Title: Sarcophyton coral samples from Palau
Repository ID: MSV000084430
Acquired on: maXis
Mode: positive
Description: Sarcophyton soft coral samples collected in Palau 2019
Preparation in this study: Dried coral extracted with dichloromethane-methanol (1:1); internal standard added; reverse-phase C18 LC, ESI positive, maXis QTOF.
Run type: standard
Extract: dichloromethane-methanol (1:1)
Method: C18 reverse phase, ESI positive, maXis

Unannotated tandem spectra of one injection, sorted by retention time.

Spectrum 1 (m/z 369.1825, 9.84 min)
ProductMz	RA
121.0330	72
123.0159	85
137.0305	40
165.0309	39
179.0469	91
179.0860	36
181.0629	59
184.8686	66
185.8660	63
195.0795	46
223.0762	68
231.0498	50
237.0955	100
265.1648	38
281.1334	48
285.0019	56
367.1252	50
367.1643	77

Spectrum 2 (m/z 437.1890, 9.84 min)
ProductMz	RA
122.0021	6
163.0510	6
179.0480	8
184.8661	15
193.0639	6
195.0743	5
200.8511	5
209.0632	10
223.0763	9
235.1158	6
252.8597	7
267.1064	8
293.1246	6
307.1033	7
365.1869	6
435.1850	15
435.2317	12
437.1903	100

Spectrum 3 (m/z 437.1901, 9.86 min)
ProductMz	RA
107.9373	8
123.0152	8
184.8673	24
185.8710	7
190.8833	5
203.0815	5
209.0610	5
235.1181	6
237.0942	7
265.0906	6
267.1050	8
279.1028	5
309.1176	5
333.1970	5
417.2162	6
434.2204	4
435.2756	13
437.1891	100

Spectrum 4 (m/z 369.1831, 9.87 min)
ProductMz	RA
123.0134	61
179.0454	30
179.0797	30
181.0642	29
184.8682	100
223.0775	22
237.0918	31
249.0636	26
367.1408	24
367.2001	40

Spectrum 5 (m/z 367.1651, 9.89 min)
ProductMz	RA
121.0336	52
123.0160	100
177.0651	55
179.0468	36
179.0830	42
181.0626	42
183.0451	36
184.8668	68
193.0628	60
195.0790	45
209.0607	41
237.0892	40
277.1306	38
277.1669	37
291.1194	39
295.1414	40
365.1801	82
367.1697	58

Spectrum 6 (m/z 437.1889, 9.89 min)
ProductMz	RA
123.0135	6
179.0817	6
181.0638	7
184.8694	9
193.0638	7
209.0565	8
237.1265	6
252.8633	8
267.1022	7
277.1232	7
279.1093	7
303.1087	7
351.1705	6
377.2091	6
379.1704	7
435.1909	11
435.2280	15
437.1883	100

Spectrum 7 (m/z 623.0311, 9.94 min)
ProductMz	RA
125.9627	4
289.9289	5
290.9150	5
331.9437	8
351.9507	8
353.9489	4
393.9610	13
413.9702	11
415.9677	10
455.9829	15
457.9773	6
475.9884	21
477.9851	32
478.9805	5
540.0045	70
541.0062	8
558.0140	24
623.0319	100

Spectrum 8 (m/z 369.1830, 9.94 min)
ProductMz	RA
123.0129	41
137.0305	31
139.0464	21
165.0316	26
177.0650	18
183.0420	35
184.8697	100
197.0595	23
204.0441	23
223.0772	33
237.0953	43
249.0992	20
293.1175	20
309.1579	29
311.1914	21
321.1188	22
367.1565	18
367.2021	34

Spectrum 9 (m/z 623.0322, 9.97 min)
ProductMz	RA
125.9642	3
290.9158	4
311.9354	3
331.9464	9
351.9518	8
393.9643	15
395.9596	5
413.9704	10
415.9648	9
455.9837	14
457.9787	5
475.9895	17
477.9846	31
478.9736	3
540.0037	66
541.0054	10
558.0158	18
623.0326	100

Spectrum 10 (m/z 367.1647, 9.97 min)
ProductMz	RA
95.0141	24
123.0126	23
179.0449	62
179.0822	38
183.0443	16
184.8656	57
185.8675	20
193.0643	66
223.0763	72
237.0925	100
249.0918	17
249.1282	28
261.1336	18
293.1231	31
307.1400	36
323.1937	19
347.1769	20
365.1653	31

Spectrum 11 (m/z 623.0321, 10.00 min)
ProductMz	RA
125.9637	4
289.9300	9
331.9435	11
351.9486	7
353.9495	5
393.9632	19
395.9626	4
413.9721	10
415.9674	12
455.9826	14
457.9788	6
475.9875	17
477.9852	32
493.9992	4
540.0040	79
541.0095	8
558.0162	33
623.0318	100

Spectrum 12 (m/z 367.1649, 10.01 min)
ProductMz	RA
123.0127	38
123.0566	26
165.0279	23
179.0811	25
181.0636	35
183.0417	22
184.8696	100
209.0622	39
221.0923	34
223.0769	43
237.0919	48
307.1431	25
307.2160	20
309.1586	28
347.1654	20
365.1441	39
365.1828	55
367.1651	38

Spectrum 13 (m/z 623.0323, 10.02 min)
ProductMz	RA
269.9221	4
289.9288	5
331.9446	8
351.9532	6
393.9632	17
395.9610	4
413.9690	10
415.9671	13
455.9824	15
475.9883	19
477.9853	31
478.9816	5
540.0040	85
541.0063	9
558.0143	24
559.0209	4
623.0323	100

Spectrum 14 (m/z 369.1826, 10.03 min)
ProductMz	RA
80.9130	43
107.9363	28
123.0147	46
164.0544	26
177.0689	25
179.0459	43
179.0807	32
181.0610	38
184.8684	60
197.0571	25
209.0560	29
235.0792	31
237.0922	100
293.1202	26
295.1388	25
367.1580	33
367.1974	31
367.2321	29

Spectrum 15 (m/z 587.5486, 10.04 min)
ProductMz	RA
80.9143	4
107.9365	2
185.1131	2
186.8714	3
197.1170	2
209.0593	3
211.0737	2
223.0782	3
276.1213	2
283.1075	2
284.7952	2
295.1387	3
584.3075	2
584.5914	3
585.3708	3
585.4467	3
585.4933	4
587.5466	100

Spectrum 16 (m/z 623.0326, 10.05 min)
ProductMz	RA
287.9357	4
289.9290	8
331.9425	12
349.9568	5
351.9506	5
353.9467	4
393.9634	16
395.9591	4
413.9695	9
415.9654	10
455.9830	15
457.9788	5
475.9923	15
477.9833	24
540.0042	74
541.0037	10
558.0142	27
623.0307	100

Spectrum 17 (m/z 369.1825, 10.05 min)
ProductMz	RA
123.0142	89
181.0629	96
183.0409	42
184.8679	39
202.0894	27
204.0413	33
223.0729	33
235.1119	28
237.0963	79
251.1217	30
253.0942	27
255.1058	50
283.2634	28
287.1120	31
295.1407	35
311.1732	29
366.3682	27
367.1639	100

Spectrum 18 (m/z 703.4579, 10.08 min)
ProductMz	RA
119.0543	2
123.0114	2
137.0346	1
181.0622	1
184.8701	1
208.8968	1
226.9317	1
237.0953	3
284.7990	1
286.7914	1
341.1517	2
341.1941	1
343.1646	1
379.1721	1
700.5695	1
701.4244	3
701.5399	2
703.4559	100

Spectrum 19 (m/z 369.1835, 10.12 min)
ProductMz	RA
123.0142	34
124.9961	24
137.0290	27
151.0129	24
165.0257	35
179.0779	28
181.0621	100
184.8702	100
197.0595	47
209.0627	33
223.0732	54
235.1153	38
237.0933	58
295.1342	52
309.1205	38
311.1414	25
367.1244	25
367.2026	40

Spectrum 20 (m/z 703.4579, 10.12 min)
ProductMz	RA
177.0678	4
179.0795	6
181.0630	9
255.1973	7
293.1581	6
355.0647	5
365.1508	6
369.1814	6
371.1609	6
373.1488	5
437.1893	7
613.5558	5
643.5205	5
700.4210	22
701.3723	6
701.4335	21
701.5615	7
703.4582	100

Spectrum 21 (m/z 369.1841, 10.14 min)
ProductMz	RA
121.0331	32
123.0134	26
132.9627	26
179.0488	34
179.0828	41
181.0593	67
183.0418	27
184.8671	100
195.0839	44
204.0443	31
209.0557	35
223.0785	64
237.0937	79
309.1581	33
311.1322	53
367.1651	31
367.2012	54
367.2402	30

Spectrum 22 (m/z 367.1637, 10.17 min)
ProductMz	RA
97.0330	40
123.0137	100
124.9947	38
179.0481	63
181.0617	61
183.0426	67
197.0593	59
221.0963	41
223.0767	34
237.0957	93
249.0935	34
265.1248	31
293.1224	32
307.1012	62
311.1344	29
329.1653	42
365.1506	51
367.1674	90

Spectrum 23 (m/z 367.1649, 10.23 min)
ProductMz	RA
121.0738	30
124.9950	18
163.0493	24
163.0822	15
179.0444	16
181.0611	34
183.0417	22
184.8664	22
209.0610	29
223.0747	16
235.0777	19
237.0946	100
255.1098	21
307.1378	19
309.1199	23
311.1360	17
365.1445	54
367.1650	39

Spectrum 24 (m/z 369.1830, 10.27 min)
ProductMz	RA
123.0125	100
124.0230	44
179.0439	52
179.0830	91
181.0612	83
183.0405	66
197.0578	71
197.0961	39
203.0425	40
204.0408	45
223.0786	43
237.0961	65
275.1537	46
295.1474	40
309.1186	78
367.1612	65
367.1990	72
367.2379	49

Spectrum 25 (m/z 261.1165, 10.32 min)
ProductMz	RA
90.9436	4
134.9421	5
189.0721	4
191.8731	5
209.8636	6
209.8836	6
210.8654	5
216.8655	4
228.8755	5
259.1064	4
261.1162	100

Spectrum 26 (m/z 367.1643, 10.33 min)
ProductMz	RA
121.0328	67
137.0296	49
163.0491	43
165.0281	38
181.0647	57
183.0389	63
193.0603	57
197.0578	72
209.0572	48
223.0729	77
237.0948	65
251.1154	45
301.0902	39
307.1415	100
309.1160	43
309.1478	58
311.1346	43
365.1880	93

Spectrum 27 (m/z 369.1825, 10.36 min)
ProductMz	RA
107.0560	37
109.0708	35
121.0331	57
123.0143	81
124.9957	47
165.0282	65
181.0612	73
221.0989	40
237.0941	99
238.0962	39
255.1048	51
281.0427	33
281.1200	48
293.1238	34
309.1214	72
311.1422	52
367.1674	73
367.2007	100

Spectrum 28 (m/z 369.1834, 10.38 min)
ProductMz	RA
123.0141	77
165.0254	45
179.0826	35
181.0598	96
183.0413	38
184.8648	50
197.0578	51
204.0440	58
209.0567	62
223.0767	69
237.0930	83
251.1115	41
279.1385	55
293.1255	39
311.1326	36
367.1348	63
367.1645	100
367.1992	95

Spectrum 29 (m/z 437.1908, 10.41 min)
ProductMz	RA
123.0151	6
163.0496	5
181.0616	8
184.8692	5
202.0226	4
209.0590	6
235.0789	6
235.1131	6
237.0912	4
249.0973	6
267.1046	6
323.1364	4
369.1981	7
377.1473	6
377.2209	5
435.1817	6
435.2242	7
437.1897	100

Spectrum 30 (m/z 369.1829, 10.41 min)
ProductMz	RA
82.9104	27
123.0138	100
165.0253	27
177.0678	42
179.0457	57
181.0609	46
183.0461	32
193.0680	28
204.0448	52
209.0597	34
211.0762	37
221.1045	36
223.0766	58
237.0923	73
265.1229	53
295.1439	36
311.1658	34
367.1637	70

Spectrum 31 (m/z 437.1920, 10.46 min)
ProductMz	RA
121.0350	4
123.0143	8
163.0500	9
179.0455	4
193.0620	8
204.0421	6
209.0609	6
219.0800	4
235.1160	8
267.1073	8
277.1227	5
283.1021	4
347.1769	5
349.1493	5
435.1706	6
435.2243	7
435.2688	8
437.1907	100

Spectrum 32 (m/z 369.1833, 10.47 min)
ProductMz	RA
121.0345	32
123.0145	100
138.0380	23
162.9728	28
165.0314	46
177.0708	32
179.0815	43
181.0641	46
183.0378	68
198.9768	27
204.0428	35
209.0614	29
223.0791	32
237.0949	66
255.1123	36
284.9974	21
311.1413	21
367.1645	57

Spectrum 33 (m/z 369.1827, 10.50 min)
ProductMz	RA
80.9123	25
95.0534	31
121.0334	27
123.0132	100
123.0510	33
169.0275	26
179.0469	27
179.0866	24
181.0648	64
184.8663	27
197.0588	50
204.0415	33
237.0914	92
279.1091	42
309.1531	36
311.1653	36
367.1666	73
367.2025	37

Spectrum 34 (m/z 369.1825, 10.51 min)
ProductMz	RA
90.9439	43
95.0195	35
97.0340	29
123.0110	96
132.9618	40
179.0455	42
179.0806	35
181.0579	83
183.0433	74
197.0612	42
201.0297	31
209.0593	45
223.0794	60
237.0916	64
239.0733	31
309.1570	30
367.1592	56
367.1996	100

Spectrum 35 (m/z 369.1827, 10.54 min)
ProductMz	RA
124.9943	41
132.9592	35
165.0269	33
181.0641	100
184.8670	27
204.0441	26
223.0765	59
237.0940	79
239.0732	29
255.1047	27
263.1088	31
279.1437	31
293.1193	38
307.1360	37
309.1178	38
312.1431	29
367.1603	90
367.1984	38

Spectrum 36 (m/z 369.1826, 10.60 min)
ProductMz	RA
123.0124	100
163.0526	35
165.0280	55
175.0117	32
177.0666	37
179.0850	53
181.0594	71
183.0461	34
191.0440	29
197.0576	33
209.0575	36
223.0781	48
235.1180	35
237.0922	97
255.1055	37
293.1327	30
367.1656	44
367.1954	59

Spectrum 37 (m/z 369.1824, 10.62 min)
ProductMz	RA
90.9426	43
123.0520	43
181.0630	73
184.8676	67
197.0572	44
204.0423	71
218.0562	43
223.0757	47
237.0930	100
239.0764	53
253.1244	44
277.1238	43
278.1348	46
293.1241	45
295.1374	59
311.1347	44
367.1387	46
367.2000	77

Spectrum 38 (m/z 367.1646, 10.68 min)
ProductMz	RA
121.0337	28
123.0139	55
132.9668	27
137.0329	39
179.0479	42
181.0606	100
184.8719	33
193.0669	74
223.0799	28
237.0958	48
265.1242	29
279.1509	29
293.1215	36
305.1214	32
307.1367	94
309.1567	34
365.1550	41
367.1687	64

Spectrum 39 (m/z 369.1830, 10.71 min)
ProductMz	RA
90.9441	28
121.0348	32
123.0124	100
165.0265	27
179.0806	68
181.0622	30
183.0428	48
184.8714	25
193.0628	35
204.0411	30
209.0596	32
223.0757	27
237.0913	62
239.0778	27
293.1255	31
303.0771	26
303.1118	27
367.1656	47

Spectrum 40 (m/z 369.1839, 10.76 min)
ProductMz	RA
95.0174	29
123.0139	41
151.0465	30
179.0861	58
183.0405	94
184.8651	40
197.0603	47
207.0836	30
209.0616	30
221.0951	44
237.0950	100
253.0869	38
279.1012	38
279.1407	56
281.0890	29
311.1761	32
367.1656	81
367.2002	43

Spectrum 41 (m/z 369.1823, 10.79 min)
ProductMz	RA
123.0112	50
124.9933	67
139.0133	41
163.0532	42
179.0470	85
179.0836	51
195.0794	43
204.0443	60
223.0818	42
231.0805	53
237.0951	70
254.0971	49
255.1076	75
299.0994	62
309.1180	62
309.1582	42
367.1623	100
367.2073	44

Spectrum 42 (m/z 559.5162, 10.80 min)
ProductMz	RA
90.9426	2
109.0330	2
123.0130	3
158.9394	4
179.0866	2
181.0603	2
204.0421	2
209.0582	3
218.9018	2
223.0762	3
226.9380	2
297.0823	2
353.1729	2
421.2086	2
557.2584	3
557.3991	2
557.4943	25
559.5159	100

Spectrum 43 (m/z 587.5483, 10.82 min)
ProductMz	RA
123.0150	3
146.9763	2
158.9406	3
184.9590	2
237.0925	2
265.0890	2
272.1098	2
275.1092	1
280.9828	2
295.1035	2
314.9886	1
315.1815	2
329.1431	2
519.2483	1
585.3579	2
585.4536	2
585.4865	3
587.5491	100

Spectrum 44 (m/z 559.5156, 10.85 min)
ProductMz	RA
90.9428	2
121.0333	2
123.0142	2
153.0287	2
158.9444	4
179.0454	2
181.0634	2
197.0598	2
205.0257	2
209.0591	2
217.0599	2
221.0938	2
223.0775	2
226.9349	2
279.1124	2
557.4199	2
557.4945	10
559.5146	100

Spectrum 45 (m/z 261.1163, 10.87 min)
ProductMz	RA
149.0580	5
220.1552	6
220.8548	6
228.8702	6
259.1047	13
261.1158	100

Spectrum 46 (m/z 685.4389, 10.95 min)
ProductMz	RA
123.0142	2
177.0711	1
197.0622	1
209.0596	1
226.9345	3
237.0925	1
255.1039	2
321.1640	1
329.1440	2
335.1730	2
367.1670	2
369.1832	1
381.1784	2
683.3129	2
683.3878	2
683.5417	2
683.5967	2
685.4391	100

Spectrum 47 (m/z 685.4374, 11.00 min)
ProductMz	RA
685.4368	100

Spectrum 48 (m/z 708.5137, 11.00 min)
ProductMz	RA
439.2000	14
495.2627	77
496.2669	22
497.2688	5
551.3275	100
552.3295	38
553.3338	6
607.3912	98
608.3959	42
609.3987	9
663.4549	81
664.4587	37
665.4623	10

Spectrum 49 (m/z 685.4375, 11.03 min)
ProductMz	RA
685.4370	100

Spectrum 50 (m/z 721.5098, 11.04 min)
ProductMz	RA
495.2622	12
551.3264	15
552.3339	5
607.3908	11
608.3926	4
663.4566	9
685.4373	100
686.4424	5

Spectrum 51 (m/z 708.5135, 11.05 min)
ProductMz	RA
439.1986	20
440.2018	5
495.2627	97
496.2664	31
551.3270	100
552.3300	37
553.3354	8
607.3909	89
608.3951	37
609.3961	8
663.4537	71
664.4570	31
665.4618	7

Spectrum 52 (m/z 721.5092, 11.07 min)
ProductMz	RA
495.2641	10
551.3257	10
552.3305	4
607.3880	9
663.4542	6
685.4366	100

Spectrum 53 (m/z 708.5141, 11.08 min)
ProductMz	RA
439.1974	19
495.2628	89
496.2677	24
497.2682	4
551.3262	100
552.3312	36
553.3333	6
607.3902	97
608.3943	43
609.4009	7
663.4537	65
664.4573	34
665.4601	7

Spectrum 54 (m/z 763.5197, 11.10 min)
ProductMz	RA
101.0400	100
102.0494	6
123.0125	8
148.9582	6
158.9392	10
175.0119	7
195.0842	6
226.9326	26
227.0646	6
231.0422	6
251.1080	7
349.1537	6
418.2210	6
437.1931	12
559.5129	15
560.5189	15
761.4139	6
761.5969	9

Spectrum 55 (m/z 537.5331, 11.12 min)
ProductMz	RA
281.2817	18
282.2662	100
283.2696	22
299.2932	22
300.2987	4

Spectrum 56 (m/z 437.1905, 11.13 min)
ProductMz	RA
121.0344	5
123.0142	4
137.0325	5
204.0403	5
209.0609	16
223.0757	4
235.1174	5
249.0948	5
251.0763	5
251.1082	8
267.1055	11
303.1094	4
317.1606	4
369.2078	5
435.1862	5
435.2189	6
435.3050	4
437.1880	100

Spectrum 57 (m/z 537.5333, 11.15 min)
ProductMz	RA
281.2818	18
282.2664	100
283.2703	20
299.2930	21
300.2984	4

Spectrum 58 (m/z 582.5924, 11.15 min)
ProductMz	RA
281.2820	24
282.2662	100
283.2691	17
299.2935	38
300.2954	6
537.5311	15
538.5320	4

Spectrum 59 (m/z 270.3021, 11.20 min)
ProductMz	RA
69.0315	2
184.1852	2
186.2020	28
187.2055	9
190.0782	3
204.0417	3
226.2367	11
268.2459	3
270.3026	100

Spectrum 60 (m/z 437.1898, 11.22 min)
ProductMz	RA
121.0331	3
132.9590	5
179.0878	4
204.0397	5
209.0604	6
221.1010	3
235.1145	5
237.0956	3
249.0912	4
265.0932	5
267.1099	6
289.1662	4
321.1519	4
349.1547	4
371.1634	4
377.1880	4
435.1965	5
437.1892	100
